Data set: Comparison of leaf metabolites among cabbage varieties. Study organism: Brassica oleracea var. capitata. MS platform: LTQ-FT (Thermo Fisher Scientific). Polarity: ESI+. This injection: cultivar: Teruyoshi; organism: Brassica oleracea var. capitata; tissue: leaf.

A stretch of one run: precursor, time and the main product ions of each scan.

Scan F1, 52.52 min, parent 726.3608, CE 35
strong (>30%): 609.3150
medium (5-30%): 252.2861 327.2281 412.1627 425.3834 442.5134 469.9820 549.5975 613.4534 614.3364 662.8745 707.2778 708.4536
weak (<5%): 275.2118 345.4007 353.2043 365.7769 366.9651 441.3329 446.9587 457.3527 464.2335 471.3386 622.8718 628.7095 661.9945 691.5107 697.0419

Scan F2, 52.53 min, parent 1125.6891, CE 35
strong (>30%): 1066.5845 1067.6678
medium (5-30%): 995.6451 996.6769 1106.6262 1107.7059
weak (<5%): 1038.5768 1039.6274 1096.6382 1097.7065

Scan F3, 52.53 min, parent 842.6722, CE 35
strong (>30%): 680.4699
medium (5-30%): 662.6351 824.2214
weak (<5%): 644.6184 825.1028

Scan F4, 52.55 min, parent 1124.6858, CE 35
strong (>30%): 1065.8074 1066.7126
medium (5-30%): 995.6003 1105.8333 1106.7100
weak (<5%): 864.5646 994.6298 1037.8188 1038.6886 1096.6826

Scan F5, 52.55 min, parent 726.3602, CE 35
strong (>30%): 609.3989 707.5494
medium (5-30%): 291.2211 395.6630 404.6838 437.8458 469.4257 475.4999 509.5295 516.1124 529.3026 540.1905 554.3076 596.1137 607.4036 608.3362 610.1597 612.9045 613.7579 679.7303 708.5773
weak (<5%): 264.9335 313.2982 400.6523 420.0922 441.2984 448.3299 492.7791 512.3237 596.8990 614.5034 627.6497 640.6266

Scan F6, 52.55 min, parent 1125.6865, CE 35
strong (>30%): 1066.5662 1067.6444
medium (5-30%): 995.6777 1106.6476 1107.6533
weak (<5%): 996.6150 1038.6501 1039.6333 1096.5635 1097.7096

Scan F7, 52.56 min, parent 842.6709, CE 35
strong (>30%): 680.5076
medium (5-30%): 662.5963 824.4622
weak (<5%): 644.3585 777.7592 825.5089

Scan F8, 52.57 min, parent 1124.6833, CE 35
strong (>30%): 1065.7211 1066.6423
medium (5-30%): 995.6509 1105.7402 1106.6322
weak (<5%): 864.5309 994.7157 1038.6843 1096.5931

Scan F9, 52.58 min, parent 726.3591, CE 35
strong (>30%): 609.3525
medium (5-30%): 261.2276 389.4267 469.7659 595.3805 608.2112 610.3343 613.3783 614.4083 628.5046 639.7133 663.7618 666.7697 668.8120 680.6501 707.3557 709.3773 716.3416
weak (<5%): 288.3274 339.2503 366.9724 431.3718 457.4589 464.3447 497.5883 498.4627 518.5813 520.5274 529.1930 535.4789 555.5257 631.9014 634.3317 691.2257 708.5188

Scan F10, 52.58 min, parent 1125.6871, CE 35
strong (>30%): 1066.7181 1067.6448
medium (5-30%): 995.5812 996.6223 1066.0475 1106.6537 1107.6655
weak (<5%): 864.4895 1038.6433 1039.7377 1096.6570 1097.7874

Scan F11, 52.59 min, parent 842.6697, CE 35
strong (>30%): 680.4984
medium (5-30%): 662.5387 824.4413
weak (<5%): 711.5612 777.2641

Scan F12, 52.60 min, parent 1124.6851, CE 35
strong (>30%): 1065.6267 1066.6068
medium (5-30%): 994.5691 995.6237 1105.6584 1106.5896
weak (<5%): 864.5771 1037.5986 1038.6396 1095.6038 1096.6755

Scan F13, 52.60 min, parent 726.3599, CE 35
strong (>30%): 609.4833 613.5004 680.7036 707.4499
medium (5-30%): 279.2610 299.9031 309.2847 331.0984 367.3545 438.8849 463.2906 491.0180 513.5233 514.2177 520.3988 558.4807 569.6116 578.3808 593.0335 595.5422 607.4420 608.1374 612.5862 614.4564 640.4429 641.2445 651.3497 665.3033 666.2001 670.4917 673.1904 681.3245 695.5521 697.5164 698.7935 708.8123

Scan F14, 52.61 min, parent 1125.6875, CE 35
strong (>30%): 1066.8220 1067.6774 1107.6741
medium (5-30%): 995.6797 996.6719 1066.0309 1106.6591
weak (<5%): 1038.6429 1039.6521 1097.7988

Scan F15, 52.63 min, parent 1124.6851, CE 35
strong (>30%): 1065.6641 1066.6516
medium (5-30%): 994.6332 995.6960 1105.7837 1106.6525
weak (<5%): 863.4917 1037.6182 1038.6445 1095.6777 1096.6381

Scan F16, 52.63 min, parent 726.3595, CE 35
strong (>30%): 609.2197 613.3360
medium (5-30%): 502.4691 529.4788 558.4819 610.7447 653.4560 673.2751 694.1757 697.9348 708.5859
weak (<5%): 413.0861 429.3378 470.0858 511.5827 535.2009 572.7119 608.2413 611.4516 637.0620 642.6570 656.6079 659.2582 665.0413 707.5250

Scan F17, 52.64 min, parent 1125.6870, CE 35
strong (>30%): 1066.5710 1067.6648
medium (5-30%): 996.5774 1106.6426 1107.6736
weak (<5%): 995.5896 1038.6897 1039.7382 1096.5684 1097.7363

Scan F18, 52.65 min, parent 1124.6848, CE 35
strong (>30%): 1065.5864 1066.6392
medium (5-30%): 994.5569 995.5835 1105.6956 1106.6509
weak (<5%): 863.4956 864.5920 1037.6630 1038.7423 1095.6580 1096.6503

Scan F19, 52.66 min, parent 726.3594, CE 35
strong (>30%): 421.2551 609.3875 613.6410 707.4507
medium (5-30%): 328.3853 470.4187 515.3134 529.5585 608.5167 612.4399 625.5461 661.7995 678.5781 684.8643 687.7387 691.1287 692.5391 708.6194
weak (<5%): 457.4905 623.4984 673.2083 680.3400 709.5370

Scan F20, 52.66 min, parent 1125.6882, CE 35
strong (>30%): 1066.6055 1067.6344
medium (5-30%): 995.6349 1106.6500 1107.6433
weak (<5%): 996.5930 1038.6615 1039.6201 1096.6467 1097.6118

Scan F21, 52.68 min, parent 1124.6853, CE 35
strong (>30%): 1065.6512 1066.6288
medium (5-30%): 995.6003 1105.6887 1106.6741
weak (<5%): 994.6324 1038.7163 1095.6099 1096.6349

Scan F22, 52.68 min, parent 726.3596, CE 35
strong (>30%): 609.3931 707.6441
medium (5-30%): 261.1725 413.2164 416.3566 417.3806 423.0770 425.3978 426.4007 431.2000 432.1036 497.2796 504.3060 523.1539 529.6108 582.5496 583.2776 598.3188 612.8230 613.6366 614.3450 627.5335 631.4766 654.3145 673.0005 690.8831 708.3885
weak (<5%): 225.0543 233.1550 381.3691 464.1376 548.0907 580.6756 607.1392 634.2304 635.4648

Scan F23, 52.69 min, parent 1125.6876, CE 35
strong (>30%): 1066.7120 1067.6461
medium (5-30%): 995.6305 996.6562 1066.0625 1106.6689 1107.6748
weak (<5%): 864.5177 994.8793 1038.7031 1039.7147 1096.6771 1097.7188

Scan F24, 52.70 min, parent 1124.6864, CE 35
strong (>30%): 1065.7153 1066.6414
medium (5-30%): 994.6194 995.7145 1105.6681 1106.6672
weak (<5%): 863.4553 1037.6946 1038.6675 1095.6599 1096.6808

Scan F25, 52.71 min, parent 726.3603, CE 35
strong (>30%): 609.4056 613.3034
medium (5-30%): 310.9377 372.8892 415.3431 423.6630 446.1078 469.5079 529.6031 536.2238 587.8223 606.2244 614.3370 639.4465 668.7191 679.6603 681.8193 707.6179
weak (<5%): 319.9689 418.3880 463.7099 487.4919 497.7123 513.2358 579.7203 635.6808 641.6608 661.4555 695.6611 708.4191 709.4222

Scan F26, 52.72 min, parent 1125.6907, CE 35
strong (>30%): 1066.5950 1067.6138
medium (5-30%): 996.6313 1106.6377 1107.6873
weak (<5%): 864.5579 995.6396 1039.6721 1096.8716 1097.7771

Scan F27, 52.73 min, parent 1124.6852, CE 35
strong (>30%): 1065.6614 1066.6255
medium (5-30%): 994.5363 995.5510 1105.6785 1106.6636
weak (<5%): 863.5316 864.4634 1037.7158 1038.6685 1067.6880 1095.6597 1096.7919

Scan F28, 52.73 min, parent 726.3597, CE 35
strong (>30%): 609.3319 707.6824
medium (5-30%): 385.9597 529.4807 545.4908 611.3209 613.4172 614.6745 631.2092 654.3730 662.1412 673.1901 694.5543 714.0959
weak (<5%): 342.4145 371.0928 385.2553 401.0637 413.3664 418.4404 470.4534 477.5342 491.3316 496.8867 583.1583 589.9499 598.6751 628.5612 638.4050 642.0148 661.4125 695.5273 709.9070

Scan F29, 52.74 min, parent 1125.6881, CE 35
strong (>30%): 1066.6061 1067.6555
medium (5-30%): 995.7065 1106.7174 1107.7068
weak (<5%): 864.5228 996.6687 1038.6681 1039.6678 1096.7228 1097.6826

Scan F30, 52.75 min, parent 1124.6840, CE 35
strong (>30%): 1065.6760 1066.6465
medium (5-30%): 994.5903 1105.6913 1106.6484
weak (<5%): 863.5083 898.5253 995.7069 1037.6875 1038.6914 1095.6735 1096.6581

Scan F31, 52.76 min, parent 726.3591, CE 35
strong (>30%): 609.3114
medium (5-30%): 315.2344 326.2036 491.7563 497.4470 499.4428 515.8905 564.4229 595.3398 608.6759 613.5673 626.4345 627.2895 636.5977 650.4092 662.6224 673.4369 679.3528 688.9666 698.0428 707.9885
weak (<5%): 206.9617 437.4130 488.2128 560.3231 571.2817 614.4716 623.5991 695.4946 709.1877

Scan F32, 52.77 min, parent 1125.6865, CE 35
strong (>30%): 1066.7947 1067.6831 1107.7025
medium (5-30%): 995.4612 996.6656 1066.0594 1106.6460
weak (<5%): 864.4237 1038.7349 1039.6447 1096.5863 1097.7212

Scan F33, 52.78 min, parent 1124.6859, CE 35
strong (>30%): 1065.6392 1066.5984
medium (5-30%): 994.8231 995.7623 1105.7941 1106.6721
weak (<5%): 864.5529 898.5752 1037.9547 1038.7250 1096.6774

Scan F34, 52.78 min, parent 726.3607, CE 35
strong (>30%): 609.2995
medium (5-30%): 294.2759 331.3050 452.2499 497.4299 588.5894 607.8781 613.5565 662.4318 673.5478 680.4819 698.3986 707.4775
weak (<5%): 320.1408 380.1475 389.3503 414.3353 461.2678 498.4620 529.4858 579.7231 640.3491 661.5872 676.1580 708.6588

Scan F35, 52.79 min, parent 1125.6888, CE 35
strong (>30%): 1066.6707 1067.6407
medium (5-30%): 995.6416 996.5471 1065.9478 1106.6273 1107.7329
weak (<5%): 864.2863 1038.6896 1039.6661 1096.6663 1097.6616

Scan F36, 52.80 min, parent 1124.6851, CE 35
strong (>30%): 1065.6810 1066.6541
medium (5-30%): 994.5798 995.6191 1105.6641 1106.6504
weak (<5%): 863.4872 1037.6519 1038.6608 1095.6674 1096.7024

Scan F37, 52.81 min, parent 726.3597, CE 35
strong (>30%): 609.3459
medium (5-30%): 246.1177 515.3380 552.5829 597.3987 607.3298 611.6210 613.2964 627.6193 663.4697 679.6566 694.0019 707.5015
weak (<5%): 320.7462 385.6983 389.7252 448.3313 463.4782 492.5995 513.2465 521.4565 546.3060 559.0608 563.3649 640.2397 668.5189 672.9351 681.6937 682.9877

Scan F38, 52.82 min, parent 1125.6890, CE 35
strong (>30%): 1066.7328 1067.6663
medium (5-30%): 995.5830 996.6134 1065.8345 1106.7032 1107.7183
weak (<5%): 864.5586 1038.6971 1039.6510 1096.8038 1097.7085

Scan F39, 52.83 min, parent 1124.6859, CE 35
strong (>30%): 1065.6519 1066.6414
medium (5-30%): 994.5712 995.5894 1105.6473 1106.6589
weak (<5%): 863.5365 1037.6082 1038.5356 1095.6646 1096.6951

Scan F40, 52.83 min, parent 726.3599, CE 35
strong (>30%): 609.2327
medium (5-30%): 427.3687 443.4844 459.5079 469.7183 509.0596 607.3533 613.3642 653.6500 657.3097 679.4576 680.5499 690.8087 691.7291
weak (<5%): 257.1474 354.3330 453.4642 522.2841 529.4835 583.4864 608.1882 614.6680 623.9514 652.0482 662.6760 689.9900 707.0888
